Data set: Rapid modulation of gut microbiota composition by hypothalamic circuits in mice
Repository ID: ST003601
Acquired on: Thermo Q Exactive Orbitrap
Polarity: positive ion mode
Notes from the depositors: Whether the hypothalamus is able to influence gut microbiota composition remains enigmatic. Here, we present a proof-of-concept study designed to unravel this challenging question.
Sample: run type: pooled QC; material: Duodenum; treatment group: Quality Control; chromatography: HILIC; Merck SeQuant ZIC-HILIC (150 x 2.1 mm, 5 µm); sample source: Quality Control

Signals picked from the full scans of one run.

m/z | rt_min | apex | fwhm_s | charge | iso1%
300.2892 | 14.04 | 2.8e4 | 29 | - | -
201.9909 | 14.04 | 2.8e4 | 29 | - | -
144.9821 | 14.10 | 1.3e6 | 51 | - | -
359.2647 | 14.10 | 4.9e5 | 26 | 1 | 15
114.0695 | 14.10 | 4.4e5 | 189 | - | -
114.0628 | 14.10 | 3.3e5 | 26 | - | -
334.6626 | 14.10 | 1.6e5 | 13 | - | -
147.0844 | 14.10 | 7.1e4 | 64 | - | -
116.0663 | 14.10 | 6.6e4 | 35 | - | -
118.0651 | 14.10 | 5.4e4 | 51 | - | -
178.1055 | 14.10 | 4.3e4 | 55 | - | -
152.1070 | 14.10 | 3.9e4 | 51 | - | -
213.9828 | 14.10 | 3.6e4 | 42 | - | -
351.6998 | 14.10 | 3.6e4 | 26 | - | -
234.9563 | 14.10 | 3.4e4 | 48 | - | -
156.0655 | 14.10 | 3.2e4 | 38 | - | -
172.0967 | 14.10 | 3.2e4 | 26 | - | -
161.0789 | 14.10 | 2.9e4 | 35 | - | -
230.2113 | 14.10 | 2.8e4 | 45 | - | -
104.0705 | 14.15 | 1.0e6 | 16 | - | -
67.0418 | 14.15 | 3.7e5 | 10 | - | -
460.3126 | 14.15 | 2.4e5 | 13 | - | -
81.0422 | 14.15 | 1.2e5 | 19 | - | -
391.2368 | 14.15 | 1.1e5 | 10 | - | -
148.9934 | 14.15 | 1.1e5 | 51 | - | -
158.0678 | 14.15 | 4.0e4 | 45 | - | -
178.9926 | 14.15 | 2.9e4 | 42 | - | -
182.0302 | 14.15 | 2.8e4 | 35 | - | -
220.0926 | 14.20 | 2.1e5 | 13 | - | -
456.2923 | 14.20 | 1.7e5 | 19 | - | -
231.1701 | 14.20 | 9.5e4 | 45 | - | -
363.2053 | 14.20 | 9.1e4 | 13 | - | -
441.2452 | 14.20 | 7.2e4 | 16 | - | -
228.6498 | 14.20 | 6.5e4 | 13 | - | -
199.9752 | 14.20 | 5.1e4 | 48 | - | -
301.1865 | 14.26 | 2.2e5 | 13 | - | -
114.0335 | 14.26 | 1.7e5 | 32 | - | -
545.3038 | 14.26 | 1.0e5 | 13 | - | -
362.7584 | 14.26 | 6.6e4 | 13 | - | -
192.1018 | 14.26 | 5.9e4 | 170 | - | -
81.0251 | 14.26 | 5.4e4 | 189 | - | -
486.3030 | 14.26 | 5.0e4 | 16 | - | -
442.2765 | 14.26 | 3.4e4 | 22 | - | -
227.9255 | 14.26 | 2.9e4 | 45 | - | -
388.3049 | 14.26 | 2.9e4 | 19 | - | -
228.1223 | 14.26 | 2.7e4 | 51 | - | -
342.1556 | 14.31 | 3.4e5 | 19 | - | -
370.2080 | 14.31 | 1.5e5 | 19 | - | -
114.0912 | 14.31 | 1.5e5 | 41 | - | -
684.2544 | 14.31 | 8.7e4 | 29 | - | -
689.2091 | 14.31 | 5.7e4 | 13 | - | -
176.1070 | 14.31 | 2.9e4 | 35 | - | -
114.0716 | 14.37 | 2.1e5 | 186 | - | -
75.0571 | 14.37 | 1.9e5 | 13 | - | -
373.2552 | 14.37 | 1.9e5 | 13 | - | -
141.0658 | 14.37 | 1.1e5 | 215 | - | -
93.0651 | 14.37 | 8.7e4 | 96 | - | -
123.0996 | 14.37 | 4.2e4 | 115 | - | -
166.0724 | 14.37 | 3.3e4 | 26 | - | -
184.1079 | 14.37 | 3.2e4 | 13 | - | -
227.1249 | 14.42 | 1.2e6 | 64 | 1 | 7
115.0632 | 14.42 | 7.9e5 | 247 | - | -
269.1604 | 14.42 | 7.0e5 | 13 | - | -
340.1974 | 14.42 | 5.1e5 | 13 | - | -
136.0481 | 14.42 | 4.6e5 | 64 | - | -
67.0418 | 14.42 | 4.0e5 | 22 | - | -
107.9668 | 14.42 | 3.7e5 | 51 | - | -
354.2130 | 14.42 | 1.8e5 | 13 | - | -
533.3282 | 14.42 | 1.1e5 | 16 | - | -
536.2533 | 14.42 | 1.0e5 | 16 | - | -
209.9459 | 14.42 | 1.0e5 | 55 | - | -
142.0263 | 14.42 | 9.0e4 | 122 | - | -
123.9408 | 14.42 | 8.0e4 | 45 | - | -
274.2120 | 14.42 | 6.5e4 | 13 | - | -
142.9384 | 14.42 | 6.2e4 | 32 | - | -
80.9479 | 14.42 | 5.9e4 | 48 | - | -
78.0460 | 14.42 | 5.2e4 | 61 | - | -
172.9562 | 14.42 | 4.8e4 | 48 | - | -
123.0916 | 14.42 | 4.1e4 | 131 | - | -
377.2987 | 14.42 | 3.9e4 | 83 | - | -
122.0709 | 14.42 | 3.9e4 | 86 | - | -
149.0743 | 14.42 | 3.8e4 | 225 | - | -
219.1338 | 14.42 | 3.1e4 | 19 | - | -
427.2600 | 14.42 | 2.8e4 | 13 | - | -
287.1168 | 14.47 | 1.1e6 | 13 | - | -
359.2396 | 14.47 | 1.5e5 | 42 | - | -
181.9881 | 14.47 | 1.3e5 | 106 | - | -
137.0651 | 14.47 | 5.0e4 | 55 | - | -
117.1022 | 14.47 | 4.9e4 | 109 | - | -
114.0622 | 14.53 | 5.2e5 | 96 | - | -
326.1817 | 14.53 | 1.1e5 | 16 | - | -
385.2553 | 14.53 | 1.1e5 | 45 | - | -
607.2289 | 14.53 | 7.8e4 | 13 | - | -
154.0974 | 14.53 | 6.3e4 | 26 | - | -
152.0818 | 14.53 | 4.4e4 | 205 | - | -
384.7717 | 14.58 | 3.4e5 | 16 | 2 | 44
96.0574 | 14.58 | 5.8e4 | 90 | - | -
325.0244 | 14.58 | 4.8e4 | 22 | - | -
389.1208 | 14.63 | 9.9e5 | 22 | 1 | 11
297.1318 | 14.63 | 7.3e5 | 19 | 1 | 9
102.0913 | 14.63 | 5.7e5 | 93 | 1 | 6
84.0574 | 14.63 | 5.7e5 | 83 | - | -
185.0707 | 14.63 | 5.5e5 | 16 | - | -
222.0290 | 14.63 | 5.0e5 | 19 | - | -
67.0418 | 14.63 | 4.9e5 | 83 | - | -
124.9998 | 14.63 | 4.7e5 | 19 | - | -
572.1876 | 14.63 | 2.9e5 | 13 | - | -
60.0810 | 14.63 | 2.6e5 | 19 | - | -
166.0262 | 14.63 | 2.0e5 | 13 | - | -
469.6631 | 14.63 | 1.4e5 | 16 | - | -
561.1965 | 14.63 | 1.4e5 | 13 | - | -
302.5655 | 14.63 | 1.3e5 | 16 | - | -
427.1052 | 14.63 | 1.2e5 | 16 | - | -
485.6315 | 14.63 | 1.1e5 | 13 | - | -
91.7833 | 14.63 | 8.1e4 | 13 | - | -
187.0806 | 14.63 | 7.1e4 | 13 | - | -
405.0917 | 14.63 | 6.5e4 | 19 | - | -
770.8460 | 14.63 | 6.4e4 | 13 | - | -
283.9978 | 14.63 | 5.5e4 | 38 | - | -
415.1750 | 14.63 | 5.2e4 | 16 | - | -
361.2440 | 14.63 | 4.8e4 | 16 | - | -
378.1304 | 14.63 | 4.1e4 | 16 | - | -
467.0635 | 14.63 | 4.1e4 | 16 | - | -
759.5703 | 14.63 | 4.0e4 | 38 | - | -
92.0023 | 14.63 | 3.5e4 | 16 | - | -
157.1082 | 14.63 | 3.4e4 | 38 | - | -
294.2271 | 14.63 | 3.4e4 | 45 | - | -
189.1019 | 14.63 | 3.1e4 | 38 | - | -
184.0802 | 14.68 | 4.9e5 | 22 | - | -
278.1600 | 14.68 | 1.9e5 | 16 | - | -
474.2665 | 14.68 | 1.7e5 | 16 | - | -
98.9836 | 14.68 | 1.6e5 | 16 | - | -
394.0984 | 14.68 | 9.4e4 | 16 | - | -
184.0917 | 14.68 | 7.1e4 | 13 | - | -
80.9728 | 14.68 | 4.9e4 | 13 | - | -
127.0502 | 14.68 | 4.8e4 | 147 | - | -
95.0634 | 14.68 | 4.3e4 | 35 | - | -
174.1238 | 14.74 | 2.9e4 | 45 | - | -
269.1604 | 14.79 | 7.4e5 | 13 | - | -
428.2862 | 14.79 | 4.5e5 | 13 | 1 | 19
214.6467 | 14.79 | 2.4e5 | 13 | - | -
114.0989 | 14.79 | 1.9e5 | 29 | - | -
376.2954 | 14.79 | 1.4e5 | 353 | - | -
83.0394 | 14.79 | 1.3e5 | 16 | - | -
389.2498 | 14.79 | 1.2e5 | 10 | - | -
184.0042 | 14.79 | 1.1e5 | 22 | - | -
74.0713 | 14.79 | 8.7e4 | 244 | - | -
226.1184 | 14.79 | 6.5e4 | 189 | - | -
228.0369 | 14.79 | 4.6e4 | 26 | - | -
352.1975 | 14.79 | 3.9e4 | 19 | - | -
127.0614 | 14.79 | 3.8e4 | 173 | - | -
638.5704 | 14.79 | 3.4e4 | 26 | - | -
153.1022 | 14.79 | 3.3e4 | 32 | - | -
230.1858 | 14.79 | 3.1e4 | 16 | - | -
209.0919 | 14.79 | 3.1e4 | 58 | - | -
138.0581 | 14.79 | 2.7e4 | 19 | - | -
198.1235 | 14.84 | 1.3e6 | 13 | - | -
144.9821 | 14.84 | 1.1e6 | 16 | - | -
83.0579 | 14.84 | 4.2e5 | 45 | - | -
297.5880 | 14.84 | 9.3e4 | 26 | - | -
383.2034 | 14.84 | 8.2e4 | 26 | - | -
373.2553 | 14.84 | 8.1e4 | 13 | - | -
121.0838 | 14.84 | 6.4e4 | 16 | - | -
274.0421 | 14.84 | 6.2e4 | 29 | - | -
114.0745 | 14.84 | 5.5e4 | 64 | - | -
423.2346 | 14.84 | 5.0e4 | 32 | - | -
454.3017 | 14.84 | 4.9e4 | 13 | - | -
137.0651 | 14.84 | 4.2e4 | 102 | - | -
458.2965 | 14.84 | 4.1e4 | 13 | - | -
402.2706 | 14.84 | 3.6e4 | 58 | - | -
322.1869 | 14.90 | 1.4e6 | 13 | 1 | 17
331.2334 | 14.90 | 3.9e5 | 16 | 1 | 13
114.0996 | 14.90 | 1.5e5 | 26 | - | -
300.6818 | 14.90 | 1.4e5 | 13 | - | -
291.0322 | 14.90 | 1.0e5 | 13 | - | -
505.2528 | 14.90 | 6.2e4 | 16 | - | -
453.2452 | 14.90 | 6.1e4 | 16 | - | -
146.0923 | 14.90 | 5.7e4 | 167 | - | -
374.2393 | 14.95 | 2.3e5 | 16 | - | -
356.1924 | 14.95 | 1.9e5 | 13 | - | -
395.2284 | 15.00 | 1.6e5 | 13 | - | -
634.3221 | 15.00 | 1.0e5 | 16 | - | -
487.0877 | 15.00 | 4.7e4 | 32 | - | -
105.0698 | 15.00 | 4.3e4 | 42 | - | -
225.1231 | 15.00 | 3.6e4 | 19 | - | -
262.0503 | 15.06 | 5.0e5 | 13 | - | -
304.0222 | 15.06 | 3.3e5 | 19 | - | -
133.0276 | 15.06 | 1.4e5 | 13 | - | -
317.6647 | 15.06 | 8.3e4 | 10 | - | -
457.2399 | 15.06 | 7.7e4 | 19 | - | -
234.9468 | 15.06 | 5.5e4 | 22 | - | -
171.0762 | 15.06 | 3.9e4 | 102 | - | -
506.4925 | 15.06 | 3.1e4 | 38 | - | -
132.0767 | 15.11 | 1.1e6 | 54 | - | -
123.0552 | 15.11 | 8.6e5 | 42 | - | -
384.7717 | 15.11 | 3.6e5 | 19 | 2 | 37
157.0607 | 15.11 | 2.9e5 | 38 | - | -
61.0399 | 15.11 | 2.8e5 | 67 | - | -
169.0606 | 15.11 | 1.6e5 | 118 | - | -
114.0335 | 15.11 | 1.6e5 | 74 | - | -
